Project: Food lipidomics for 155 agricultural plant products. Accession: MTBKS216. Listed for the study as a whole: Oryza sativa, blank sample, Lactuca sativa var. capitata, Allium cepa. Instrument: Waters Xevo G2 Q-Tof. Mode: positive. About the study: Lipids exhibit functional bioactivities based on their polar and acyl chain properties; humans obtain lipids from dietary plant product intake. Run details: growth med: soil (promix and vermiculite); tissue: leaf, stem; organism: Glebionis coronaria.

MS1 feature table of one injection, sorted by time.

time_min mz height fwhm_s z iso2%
0.37 263.167 4.3e2 8 - -
0.37 207.161 4.1e2 4 - -
0.37 255.160 3.8e2 4 - -
0.37 193.161 3.5e2 6 - -
0.38 213.054 8.8e2 5 - -
0.38 251.130 6.6e2 5 - -
0.38 223.137 6.1e2 5 - -
0.39 271.191 1.2e3 6 - -
0.39 165.128 9.3e2 5 - -
0.39 226.181 9.1e2 8 - -
0.39 279.159 3.9e2 5 - -
0.40 213.049 7.5e2 4 - -
0.40 295.035 5.0e2 8 - -
0.40 257.126 4.8e2 5 - -
0.40 291.199 4.3e2 7 - -
0.42 332.090 3.8e2 8 - -
0.43 229.144 1.0e3 6 - -
0.43 338.961 9.0e2 11 - -
0.43 195.138 5.8e2 14 - -
0.43 190.042 4.2e2 5 - -
0.43 147.117 4.1e2 5 - -
0.43 179.142 4.0e2 8 - -
0.45 188.960 5.9e2 12 - -
0.45 291.072 5.4e2 7 - -
0.45 283.180 4.5e2 9 - -
0.45 200.067 3.3e2 8 - -
0.47 257.082 7.0e2 10 - -
0.47 222.056 6.0e2 9 - -
0.47 168.057 5.9e2 7 - -
0.47 191.054 5.3e2 7 - -
0.47 115.053 5.1e2 8 - -
0.47 153.068 4.3e2 12 - -
0.47 145.069 3.0e2 9 - -
0.49 171.150 4.3e2 9 - -
0.51 215.071 1.4e3 11 1 -
0.51 193.120 8.3e2 7 - -
0.51 149.023 4.4e2 16 - -
0.53 187.123 8.8e2 7 - -
0.53 115.056 7.1e2 5 - -
0.53 294.984 7.1e2 9 - -
